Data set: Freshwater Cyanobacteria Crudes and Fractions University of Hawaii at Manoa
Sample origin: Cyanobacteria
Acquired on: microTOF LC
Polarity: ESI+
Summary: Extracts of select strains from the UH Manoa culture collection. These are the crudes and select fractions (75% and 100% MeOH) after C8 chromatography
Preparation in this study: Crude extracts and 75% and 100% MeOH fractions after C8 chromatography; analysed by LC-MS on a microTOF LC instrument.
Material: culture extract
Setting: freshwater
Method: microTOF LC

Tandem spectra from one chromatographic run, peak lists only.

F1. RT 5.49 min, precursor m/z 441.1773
(441.1770 100) (439.1764 10) (438.2150 8) (426.1553 5) (421.1411 9) (396.1595 5) (394.1458 7) (393.1463 5) (383.1562 5) (379.1211 7) (377.1255 6) (364.1002 5) (359.1150 5) (356.1640 4) (344.1353 5) (342.1471 5) (322.1325 4) (314.1516 9) (312.1015 5) (310.0957 4) (308.1143 5) (306.1112 5) (305.1042 10) (292.1383 4) (278.1243 6) (275.1079 4) (261.1231 6) (220.0899 5)

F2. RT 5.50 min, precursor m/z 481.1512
(439.1593 44) (438.1614 32) (437.1609 100) (411.1604 13) (410.1586 14) (409.1654 24) (405.1131 9) (402.1889 23) (401.1857 77) (395.1249 8) (392.1445 10) (391.1606 10) (377.1177 12) (373.1914 11) (334.1271 13) (329.1569 8) (305.1003 7) (303.1238 7) (275.1285 9) (265.1417 9) (264.1312 8) (263.1289 14) (251.1288 8) (249.1180 8) (248.1106 8) (239.1286 9) (236.1092 11) (223.1028 12)

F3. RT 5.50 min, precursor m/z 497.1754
(497.1722 94) (495.1621 100) (494.2459 30) (461.1862 16) (460.1884 35) (459.1837 64) (419.1342 21) (412.1612 22) (410.1570 19) (408.1431 29) (395.1362 23) (392.1347 25) (377.1284 35) (375.1589 19) (369.1140 17) (359.1104 60) (355.1640 17) (341.1343 23) (338.1117 16) (328.1219 19) (306.1077 16) (298.1209 16) (291.1225 16) (280.1094 17) (276.1519 17) (274.1420 17) (248.1174 18) (183.0792 16)

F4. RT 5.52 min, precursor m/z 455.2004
(455.2001 22) (453.1879 17) (440.2006 8) (439.1919 22) (438.1977 36) (437.1967 100) (392.1394 8) (383.1476 4) (382.1475 4) (381.1364 7) (369.1480 4) (368.1352 6) (367.1578 5) (356.1591 6) (353.1068 5) (342.1423 6) (341.1417 15) (340.1356 13) (339.1296 22) (333.1617 26) (305.1624 5) (303.1598 4) (251.0933 21) (249.1133 5) (248.1192 5) (237.0830 11) (236.0762 4)

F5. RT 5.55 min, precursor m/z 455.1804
(453.1884 80) (439.1947 12) (438.1973 13) (437.1956 29) (392.1438 20) (356.1577 12) (341.1364 16) (340.1368 15) (339.1327 56) (338.1271 15) (337.1233 46) (333.1685 8) (319.1134 32) (310.1347 27) (309.1319 100) (303.1431 9) (294.1092 19) (292.1257 9) (291.1251 22) (281.1407 9) (276.1102 9) (266.1185 8) (264.1172 17) (251.0934 20) (249.0892 12) (248.1163 12) (236.1155 15) (222.1022 13)

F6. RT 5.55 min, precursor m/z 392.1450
(389.2099 19) (359.1881 19) (346.1893 18) (333.1688 19) (332.1654 19) (328.1347 20) (321.1718 23) (316.1402 39) (314.1221 21) (306.1561 100) (303.1417 21) (300.1212 25) (286.0934 37) (283.1158 19) (278.1251 39) (277.1322 19) (276.1420 35) (274.0980 20) (273.0923 18) (265.1569 21) (262.1054 20) (260.1105 25) (258.0955 18) (250.1046 24) (247.1127 18) (232.0874 34) (212.0752 27) (210.0725 19)

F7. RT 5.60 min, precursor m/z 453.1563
(437.1640 10) (435.1459 8) (422.1540 10) (421.1602 9) (420.1599 24) (417.1810 7) (405.1397 14) (358.1502 9) (341.1351 7) (340.1300 9) (339.1314 26) (338.1303 10) (337.1233 56) (335.1108 13) (320.1157 7) (319.1138 32) (310.1283 22) (309.1326 100) (307.1171 9) (294.1121 10) (291.1227 15) (279.0927 7) (276.1098 10) (265.1129 7) (264.1140 10) (250.0997 7) (248.1123 8) (236.1217 10)

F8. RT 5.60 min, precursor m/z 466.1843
(429.2048 11) (427.1983 6) (425.1666 14) (423.1653 5) (401.1261 9) (400.1245 13) (399.1277 11) (398.1263 50) (381.1190 8) (380.1227 19) (346.1483 6) (345.1484 27) (344.1455 100) (340.1165 6) (339.1140 5) (337.1161 19) (335.0984 10) (328.1246 6) (327.1243 9) (309.1327 9) (300.1346 5) (299.1273 38) (296.1122 6) (291.1274 6) (284.1066 12) (275.0919 5) (269.0928 6) (257.0888 13)

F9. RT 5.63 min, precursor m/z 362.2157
(362.2188 34) (360.1927 66) (346.1872 24) (345.1762 66) (342.1891 23) (332.1697 20) (331.1588 30) (330.1567 100) (327.1680 26) (316.8529 15) (314.1503 15) (312.1541 29) (301.1099 16) (300.1524 26) (296.0976 20) (286.1306 18) (278.1316 20) (275.1346 32) (274.1353 34) (271.1075 22) (263.1122 15) (260.1226 17) (258.1019 17) (247.1130 30) (236.1141 23) (234.0965 20) (194.0914 15) (191.0420 14)

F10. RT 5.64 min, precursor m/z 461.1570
(461.1585 25) (427.1871 8) (426.1885 10) (425.1825 39) (407.1734 16) (404.2012 28) (403.2034 100) (375.2064 9) (359.1834 23) (358.1825 62) (343.1627 8) (341.1760 9) (340.1737 32) (328.1395 16) (325.1532 17) (310.1297 9) (300.1421 10) (285.1251 7) (284.1192 11) (274.1295 10) (270.1008 9) (263.1049 7) (262.1075 15) (260.1174 10) (248.1117 11) (247.1078 9) (246.1041 20) (236.1206 31)

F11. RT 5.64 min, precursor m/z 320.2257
(320.2247 28) (310.1324 41) (298.1332 27) (277.1059 26) (276.1051 48) (274.1322 30) (270.1071 41) (269.0888 36) (262.1024 55) (261.1122 22) (260.1165 39) (259.1052 33) (258.1067 22) (256.0863 27) (255.0822 37) (249.0867 25) (248.0956 46) (246.1038 45) (245.0927 46) (236.1191 100) (235.0690 32) (233.0961 23) (232.0877 32) (231.0796 21) (222.0758 39) (219.0744 21) (208.0889 22) (196.0927 30)

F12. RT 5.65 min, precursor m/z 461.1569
(461.1551 31) (441.1752 12) (426.1804 15) (425.1830 47) (407.1750 12) (404.2041 28) (403.2037 100) (380.1649 9) (375.2089 10) (363.1337 10) (359.1855 14) (358.1827 63) (357.2013 9) (343.1584 11) (341.1780 11) (340.1757 29) (328.1375 12) (325.1553 13) (319.1481 8) (310.1300 8) (290.1257 11) (278.1343 8) (263.1082 7) (262.1049 27) (260.1156 8) (246.1037 10) (236.1192 29) (234.0960 7)

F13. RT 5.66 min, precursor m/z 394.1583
(361.2143 10) (358.1885 11) (348.1996 11) (346.2038 10) (326.1108 13) (318.1890 26) (310.1395 25) (309.1441 100) (308.1387 9) (306.1544 17) (294.1196 38) (292.1285 9) (291.1361 37) (280.1376 17) (278.1295 11) (276.1156 20) (266.1286 14) (263.0936 14) (252.1349 12) (240.1460 11) (238.1014 12) (236.1213 24) (233.0968 21) (225.0995 15) (222.0766 13) (212.0516 15) (198.0675 11) (181.0663 10)

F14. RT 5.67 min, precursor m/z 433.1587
(402.1924 31) (387.1333 84) (375.1795 40) (374.1718 33) (357.1642 21) (356.1669 34) (342.1478 21) (335.0930 82) (328.0946 25) (321.0702 22) (320.0683 78) (318.0941 22) (317.0839 52) (303.0655 76) (302.0631 46) (293.0780 29) (292.0851 43) (290.1253 20) (277.1126 26) (276.1085 34) (262.1010 23) (260.1245 25) (249.1238 23) (248.1165 91) (234.1053 100) (233.0971 44) (232.0859 21) (219.0823 28)

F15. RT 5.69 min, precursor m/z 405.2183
(361.1987 14) (360.2008 41) (343.1936 21) (342.1893 91) (328.1715 9) (327.1710 27) (319.1529 11) (313.1512 22) (312.1467 100) (303.1279 11) (299.1373 9) (288.1417 10) (287.1366 16) (286.1329 60) (275.1371 14) (274.1334 97) (273.1259 30) (272.1147 11) (271.1119 45) (260.1168 13) (259.1099 36) (258.1032 60) (244.0896 15) (236.1166 10) (232.0886 20) (231.0803 16) (226.1386 19) (218.0722 15)

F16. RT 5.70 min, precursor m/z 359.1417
(359.1395 100) (357.1812 12) (357.1487 12) (347.1983 8) (342.1918 11) (341.1868 9) (318.1592 8) (311.1370 8) (307.1198 7) (305.0943 8) (301.1477 8) (298.1085 9) (294.1235 7) (291.1768 7) (286.0698 8) (285.1217 7) (274.0970 10) (273.0769 11) (262.0965 8) (247.0743 9) (246.0974 12) (241.0787 8) (238.0790 9) (234.0631 8) (231.0881 7) (224.8701 8) (219.0424 8) (190.0186 9)

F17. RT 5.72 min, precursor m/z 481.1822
(479.1562 16) (445.2102 20) (427.1983 17) (414.1652 28) (413.1684 28) (412.1638 100) (411.1554 19) (410.1510 77) (396.1572 20) (395.1537 18) (394.1520 59) (393.1437 14) (392.1420 55) (376.1915 34) (374.1768 12) (358.1824 19) (356.1686 17) (296.1357 12) (290.1262 15) (282.1214 19) (280.1097 36) (278.1259 16) (277.1172 14) (272.1168 11) (264.1136 17) (260.1152 14) (248.1172 22) (236.1094 11)

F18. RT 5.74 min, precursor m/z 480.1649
(480.1616 100) (478.1538 22) (477.1477 44) (442.1823 16) (441.1750 51) (427.1976 13) (423.1649 20) (413.1680 14) (412.1611 71) (411.1564 23) (410.1516 84) (394.1501 56) (393.1451 22) (392.1413 71) (374.1775 12) (356.1690 22) (328.1760 17) (314.1322 13) (298.1293 13) (296.1332 12) (294.1202 11) (280.1082 23) (278.1205 13) (272.1137 11) (265.1191 11) (260.1212 11) (248.1169 16) (234.1036 13)

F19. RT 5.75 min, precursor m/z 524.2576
(524.2607 100) (522.2449 8) (488.2850 4) (470.1917 4) (468.2036 9) (458.1990 26) (457.2062 25) (456.2024 78) (449.1514 4) (437.1692 5) (408.2168 4) (380.1798 10) (358.1829 5) (345.2125 5) (344.2057 22) (342.1831 4) (334.1148 4) (311.1196 4) (288.1382 4) (286.1378 4) (278.1644 4) (276.1485 18) (274.1307 4) (265.1109 7) (250.1402 7) (236.1186 4) (225.1271 6) (220.0921 4)

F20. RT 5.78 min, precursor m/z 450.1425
(450.1405 100) (447.2224 5) (446.2136 5) (416.1680 4) (415.1707 25) (414.1689 92) (396.1523 7) (327.1384 4) (312.1118 5) (290.1278 5) (265.1154 4) (250.0967 4) (236.0461 12) (222.0287 13)

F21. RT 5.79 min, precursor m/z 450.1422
(450.1401 100) (448.2108 6) (447.2212 13) (446.2047 8) (435.1526 6) (419.1366 8) (415.1706 33) (414.1689 93) (403.2059 9) (401.1369 8) (396.1546 7) (383.1329 7) (365.1089 7) (346.1688 5) (344.2048 7) (344.1342 6) (335.1440 8) (329.1742 9) (276.1481 17) (273.1285 5) (261.1229 7) (260.1174 8) (247.1054 6) (240.1145 5) (236.0460 7) (222.0348 7) (214.0659 5) (210.0655 9)

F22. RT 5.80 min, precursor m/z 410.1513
(410.1456 24) (408.1473 41) (407.1882 38) (372.1675 15) (358.1841 13) (352.1112 17) (325.1422 16) (316.1434 22) (311.1762 23) (310.1755 15) (302.1238 27) (300.1142 12) (294.1236 14) (293.1171 44) (292.1078 100) (290.1259 16) (289.1200 12) (288.1096 19) (286.0850 13) (278.1217 12) (277.0945 17) (273.1013 12) (250.0635 31) (249.0884 12) (246.1080 15) (238.0957 16) (222.0743 12) (210.0702 21)

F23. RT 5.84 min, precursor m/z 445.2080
(445.2087 100) (443.1874 10) (442.1767 25) (441.1766 7) (419.1339 3) (414.1736 5) (404.2010 2) (401.1337 4) (397.1640 8) (396.1655 8) (383.1322 2) (379.1492 4) (376.1965 2) (371.1416 4) (360.1988 3) (359.1963 3) (357.1234 2) (345.1747 3) (344.1811 2) (289.1185 2) (284.1238 3) (262.1103 3) (248.1188 4) (236.1128 3) (225.1266 4) (224.1190 3) (221.0895 3) (210.1045 3)

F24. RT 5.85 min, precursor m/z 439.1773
(439.1769 100) (421.1636 6) (411.1816 5) (403.2036 10) (396.1537 8) (395.1642 8) (394.1618 17) (393.1723 10) (389.1445 5) (385.1901 5) (379.1389 5) (378.1461 6) (376.1513 7) (368.1442 4) (358.1825 9) (344.1722 6) (340.1711 5) (286.1207 5) (274.1257 5) (273.1133 5) (264.1174 4) (250.1337 7) (248.1172 6) (246.1021 4) (236.1180 4) (234.1034 5) (224.1196 9) (210.1052 7)

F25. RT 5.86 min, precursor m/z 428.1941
(428.1943 62) (425.1853 6) (402.1909 28) (401.1862 100) (398.1848 5) (387.1679 5) (386.1664 21) (383.1770 4) (360.1462 8) (359.1831 4) (345.1202 5) (343.1104 11) (264.1181 4)

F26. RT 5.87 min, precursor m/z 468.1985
(466.1764 31) (436.1583 48) (432.1769 59) (392.1437 51) (390.1251 38) (385.1386 35) (378.1460 28) (373.1360 26) (371.1687 27) (367.1240 59) (366.1467 29) (362.1002 68) (356.1536 65) (355.1367 97) (354.1450 100) (342.1512 52) (340.1378 91) (327.1229 29) (326.1285 29) (324.1145 30) (315.1179 26) (314.1349 32) (312.1227 33) (302.1246 27) (288.1147 29) (276.1448 33) (246.1044 30) (237.0793 49)

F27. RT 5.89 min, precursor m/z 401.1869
(401.1880 18) (388.1831 20) (373.1913 26) (358.1818 21) (356.1697 45) (342.1511 24) (341.1463 43) (328.1756 71) (326.1240 91) (314.1405 21) (313.1523 100) (311.1017 20) (307.1139 32) (305.1392 16) (304.1273 18) (302.1194 26) (301.1144 34) (300.1122 79) (298.1253 33) (290.1131 16) (289.1072 64) (288.1123 21) (287.1043 20) (286.0989 34) (285.0904 31) (284.1032 18) (273.0901 56) (257.0906 34)

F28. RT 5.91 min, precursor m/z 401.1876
(401.1873 24) (373.1947 31) (356.1709 45) (342.1498 10) (341.1467 39) (329.1774 30) (328.1766 100) (327.1301 26) (326.1223 75) (314.1432 20) (313.1544 77) (312.1204 16) (311.1032 23) (305.1405 11) (302.1255 16) (301.1146 23) (300.1104 85) (298.1222 26) (289.1089 42) (288.1093 30) (287.1141 10) (286.0974 29) (285.0884 22) (274.0992 17) (273.0912 39) (272.0977 17) (257.0956 16) (256.0914 11)

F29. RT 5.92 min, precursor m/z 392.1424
(359.1887 60) (358.1901 57) (352.1138 58) (331.1423 46) (330.1855 40) (320.1548 44) (316.1456 71) (315.1499 38) (306.1363 52) (305.1258 43) (304.1467 47) (303.1339 100) (302.1218 85) (300.1208 53) (292.1386 35) (290.1231 79) (288.1146 75) (286.0856 45) (274.1081 44) (272.1133 52) (260.1149 65) (258.1125 38) (250.1056 60) (246.1033 43) (236.1190 35) (232.0874 61) (212.9023 38) (210.0755 35)

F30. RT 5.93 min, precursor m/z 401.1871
(401.1896 31) (398.1623 39) (383.1415 44) (373.1913 61) (358.1781 28) (357.1695 25) (356.1700 47) (341.1514 45) (330.1993 22) (329.1753 53) (328.1802 82) (326.1250 53) (325.1526 22) (314.1238 53) (313.1523 80) (304.1299 38) (302.1184 30) (301.1136 36) (300.1120 100) (298.1265 47) (290.1197 22) (289.1065 42) (288.1073 30) (287.1007 27) (286.0965 25) (285.0957 27) (274.0942 38) (273.0901 48)

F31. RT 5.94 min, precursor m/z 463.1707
(463.1716 16) (428.1982 33) (427.1973 100) (410.1953 7) (409.1889 21) (406.2164 9) (405.2151 37) (394.1194 6) (387.2130 9) (377.0700 7) (361.1996 7) (360.2012 13) (342.1902 29) (327.1658 16) (319.1470 8) (312.1449 6) (304.1443 6) (303.1260 6) (292.1341 8) (286.1325 9) (275.1302 6) (274.1310 25) (273.1222 8) (271.1128 6) (260.1192 6) (259.1125 9) (258.1007 8) (226.1365 23)

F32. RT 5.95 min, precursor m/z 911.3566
(481.1641 19) (480.1677 18) (479.1646 68) (477.1492 20) (473.1712 14) (472.1752 22) (471.1680 15) (465.1657 15) (459.1770 31) (458.1835 20) (457.1791 85) (456.1759 29) (455.1689 100) (439.1599 26) (438.1616 25) (437.1599 95) (420.1971 23) (419.1952 58) (405.2176 14) (402.1766 30) (401.1862 47) (394.1417 22) (393.1477 19) (392.1421 69) (361.1331 23) (356.1688 25) (311.1202 21) (310.1151 92)

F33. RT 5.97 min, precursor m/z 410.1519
(410.1558 17) (407.2168 6) (364.1481 7) (356.1671 4) (344.1998 13) (340.1019 39) (339.1035 28) (338.0988 100) (329.1803 6) (315.1596 7) (305.1470 9) (304.1411 27) (302.1308 10) (290.1266 6) (288.1190 4) (276.1448 18) (274.1127 4) (262.1047 8) (261.1246 13) (260.1156 9) (250.1068 4) (248.0853 10) (247.0743 4) (246.0961 6) (234.0764 4) (226.1401 8) (210.0704 7)

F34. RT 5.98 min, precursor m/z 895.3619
(458.1749 10) (457.1742 35) (456.1721 25) (455.1662 100) (454.1567 11) (453.1552 37) (452.1848 16) (451.1883 11) (450.1876 15) (445.2068 11) (443.1908 13) (442.1920 12) (441.1901 37) (439.1602 14) (438.1586 11) (437.1569 32) (436.1449 15) (435.1436 42) (428.1653 13) (419.1948 19) (410.1483 21) (402.1784 9) (401.1906 10) (392.1428 21) (345.1433 12) (328.1168 11) (310.1128 25) (287.1263 9)

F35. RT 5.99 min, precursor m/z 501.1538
(501.1533 26) (433.1492 23) (430.1590 35) (429.1604 22) (428.1607 94) (414.1568 16) (412.1578 52) (411.1542 38) (410.1513 100) (394.1491 24) (392.1440 39) (374.1776 22) (370.1402 30) (369.1462 27) (368.1436 73) (356.1241 18) (338.1032 15) (330.1167 27) (329.1098 22) (328.1162 60) (327.1122 28) (302.1320 16) (294.1255 18) (280.1062 41) (246.0448 41) (236.1195 20) (230.0152 19) (210.0743 15)

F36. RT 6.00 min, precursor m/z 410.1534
(394.1522 29) (376.1821 22) (344.2050 28) (340.1073 23) (339.1029 24) (338.0996 100) (329.1876 25) (327.1706 14) (326.0741 14) (316.1690 13) (314.1601 19) (312.1452 22) (304.1396 32) (296.1351 16) (289.1221 14) (288.1483 17) (278.1253 29) (277.1512 16) (276.1435 39) (264.1197 17) (261.1241 27) (260.1157 44) (258.0968 21) (252.1121 14) (227.1405 17) (226.1340 33) (222.1025 22) (210.0693 15)

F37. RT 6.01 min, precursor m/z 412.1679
(412.1691 100) (409.1805 17) (395.1621 18) (394.1560 79) (377.1927 18) (376.1910 29) (358.1898 23) (352.1118 17) (342.1853 16) (340.1066 25) (338.0974 36) (327.1676 21) (326.0763 19) (312.1479 20) (304.1479 29) (290.1231 31) (289.1182 20) (288.1150 16) (287.1236 19) (284.1170 21) (280.1088 21) (279.1333 23) (276.1132 21) (275.1045 24) (262.1099 28) (252.1169 21) (250.1312 19) (236.0861 18)

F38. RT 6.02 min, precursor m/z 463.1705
(463.1712 100) (461.1684 12) (428.1968 35) (427.1952 76) (423.1666 13) (409.1848 17) (406.2225 13) (405.2195 16) (403.1943 20) (398.1782 12) (394.1071 24) (392.0882 12) (379.0735 13) (377.0699 23) (376.1922 24) (360.1904 19) (358.1769 26) (343.1123 14) (342.1910 35) (341.0952 12) (292.1424 20) (280.1144 12) (277.1204 15) (274.1305 21) (273.1257 14) (271.1119 13) (252.1075 14) (226.1360 19)

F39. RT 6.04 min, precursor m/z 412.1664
(412.1649 75) (409.1898 28) (395.1629 70) (394.1558 100) (359.1927 36) (358.1832 48) (350.2086 30) (342.1884 63) (340.1064 33) (338.1066 59) (328.1416 34) (316.1454 47) (315.1454 26) (312.1472 62) (311.1782 44) (302.1257 79) (293.1497 27) (290.1338 41) (278.1320 29) (273.0958 41) (260.0899 44) (251.1082 27) (250.1056 36) (248.0960 35) (235.0796 33) (234.0991 33) (227.1443 30) (210.0680 56)

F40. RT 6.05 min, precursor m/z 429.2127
(429.2122 100) (427.1938 6) (412.1958 1) (411.2016 4) (401.1991 1) (386.1650 1) (385.1564 1) (384.1791 2) (367.1239 1) (361.1532 3) (360.1482 14) (352.1069 2) (348.2003 2) (348.0494 3) (345.1292 5) (344.1201 1) (343.1104 6) (342.1060 2) (341.1040 1) (340.1155 2) (312.1174 1) (297.1075 1) (276.1125 2) (274.1010 1) (260.1183 1) (246.0912 1) (236.1216 1) (204.0569 1)

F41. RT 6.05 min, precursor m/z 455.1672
(455.1718 17) (453.1703 28) (437.1480 24) (436.1418 18) (435.1450 33) (421.1525 29) (419.1973 20) (402.1693 13) (401.1823 15) (399.1674 13) (394.1502 15) (393.1417 20) (392.1415 60) (368.1495 13) (361.1350 39) (356.1662 36) (333.1367 18) (328.1577 12) (316.1195 20) (314.1276 20) (311.1257 23) (310.1177 100) (305.1019 32) (295.0953 32) (294.1223 24) (280.1396 21) (264.1129 14) (262.1066 12)

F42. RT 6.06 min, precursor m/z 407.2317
(372.2204 6) (358.2030 6) (357.2016 32) (305.1375 12) (293.1494 12) (279.1319 14) (278.1290 100) (276.1439 9) (264.1136 11) (261.1219 7) (260.1159 5) (252.1133 18) (251.1055 5) (250.1013 18) (238.0987 12) (237.0886 10) (236.0832 40) (224.0854 7) (223.0746 14) (222.0699 70) (221.0654 7) (212.0849 17) (211.0752 6) (210.0719 15) (198.0691 6) (197.0621 10) (196.0564 12) (194.0766 5)

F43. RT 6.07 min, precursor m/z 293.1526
(279.1371 13) (278.1296 85) (264.1455 13) (260.1049 15) (252.1178 16) (251.1054 25) (250.1047 15) (248.0908 22) (246.0974 14) (245.0914 12) (238.0984 13) (236.0835 41) (225.1474 17) (224.0891 29) (223.0757 29) (222.0691 100) (220.0801 18) (219.0488 13) (218.0735 21) (210.0685 23) (208.0896 14) (206.0719 12) (198.0671 18) (197.0618 14) (196.0492 29) (194.0721 19) (182.0411 14) (181.0718 14)

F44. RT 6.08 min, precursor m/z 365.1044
(365.1051 100) (356.1163 5) (340.1743 7) (335.1295 5) (329.1558 11) (326.1688 5) (325.1564 5) (310.1099 5) (305.1389 5) (303.1599 5) (302.1063 4) (295.0832 5) (289.0860 6) (288.1329 4) (283.1123 4) (278.1343 6) (265.3161 6) (249.0866 4) (248.1073 5) (247.0684 4) (237.0669 4) (232.0874 7) (221.0950 5) (215.0139 4) (213.1163 5) (212.0845 6) (198.0638 5) (197.0418 5)

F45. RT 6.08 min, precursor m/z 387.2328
(371.1760 55) (342.1879 47) (327.1626 38) (320.1952 26) (319.1893 100) (318.1799 63) (313.1506 38) (312.1442 100) (303.1357 65) (302.1507 32) (287.0948 38) (286.1313 58) (278.1297 67) (276.1433 25) (274.1336 34) (273.1189 26) (272.1138 26) (271.1080 29) (261.1208 24) (260.1158 49) (259.1043 31) (258.1022 75) (256.0864 28) (252.1103 24) (250.1263 32) (246.1038 32) (222.0716 34) (221.0847 52)

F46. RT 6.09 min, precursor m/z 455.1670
(455.1664 42) (453.1539 92) (435.1409 24) (419.1919 17) (417.1823 25) (412.1590 25) (408.1438 26) (407.1496 44) (399.1703 21) (394.1469 29) (392.1401 46) (361.1355 26) (356.1682 46) (349.1298 16) (344.1977 17) (333.1420 30) (316.1214 34) (312.1119 20) (311.1169 27) (310.1155 100) (305.1009 31) (295.0940 37) (280.1393 20) (264.1150 34) (260.1103 17) (250.1365 21) (248.1124 28) (236.1075 21)

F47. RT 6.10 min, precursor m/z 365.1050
(365.1055 100) (363.2137 6) (362.0963 5) (354.1581 5) (350.1477 5) (348.1730 6) (340.1966 5) (330.0488 6) (326.1688 8) (312.0851 7) (310.1228 7) (309.0601 5) (302.1479 6) (300.1386 6) (299.0365 6) (274.0892 6) (271.0891 5) (261.0809 5) (260.0946 6) (248.9216 6) (248.1176 5) (243.0758 7) (240.1195 5) (236.1086 6) (235.1120 5) (232.0946 6) (222.0998 9) (211.0645 5)

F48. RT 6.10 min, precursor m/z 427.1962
(427.1980 100) (425.1772 18) (424.1860 10) (411.2017 29) (401.1976 13) (385.1504 12) (384.1747 13) (360.1485 8) (355.1412 11) (354.1375 14) (348.1923 18) (343.1018 14) (342.0965 35) (341.0956 85) (340.1185 9) (332.1133 8) (331.1112 12) (329.1806 9) (305.1583 8) (296.1168 9) (277.1042 8) (276.1406 10) (261.1217 8) (258.0873 7) (250.1050 7) (246.1032 7) (234.0937 8) (222.0696 7)

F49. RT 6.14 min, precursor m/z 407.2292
(405.2097 22) (361.2274 22) (357.2026 20) (350.1147 19) (345.2030 29) (344.2026 59) (330.1862 28) (329.1876 53) (315.1637 38) (314.1579 26) (303.1234 17) (290.1547 21) (287.1274 20) (278.1322 65) (277.1393 23) (276.1455 100) (274.1124 36) (261.1269 95) (260.1134 81) (247.1055 22) (246.1021 68) (236.0875 34) (234.0982 21) (233.1007 25) (226.1391 66) (223.1018 24) (222.0971 19) (220.0932 37)

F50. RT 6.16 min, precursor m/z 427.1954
(427.1971 100) (425.1750 31) (401.1967 46) (389.1859 12) (385.1523 33) (384.1701 26) (365.2226 10) (359.1382 31) (348.1979 17) (342.0909 13) (341.0985 35) (337.1725 34) (333.1714 24) (332.1680 27) (321.6826 13) (319.1587 12) (301.1402 12) (286.1142 10) (277.0711 13) (276.1153 16) (270.1089 11) (264.1027 10) (263.1078 10) (254.1184 13) (248.0844 41) (236.0838 10) (234.0811 14) (220.0766 10)

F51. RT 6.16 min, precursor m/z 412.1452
(412.1405 54) (386.1357 25) (385.1431 20) (384.1387 100) (366.1265 9) (352.1215 14) (338.1337 15) (330.1508 12) (324.1223 9) (320.1718 9) (317.0978 15) (302.1608 17) (288.1396 13) (286.0957 11) (280.1118 10) (272.1217 12) (265.1170 9) (264.1162 11) (260.1157 10) (252.1126 13) (238.1036 13) (236.1196 9) (234.0975 12) (224.0848 15) (214.1010 10) (210.0709 12) (208.0912 9) (199.1148 23)
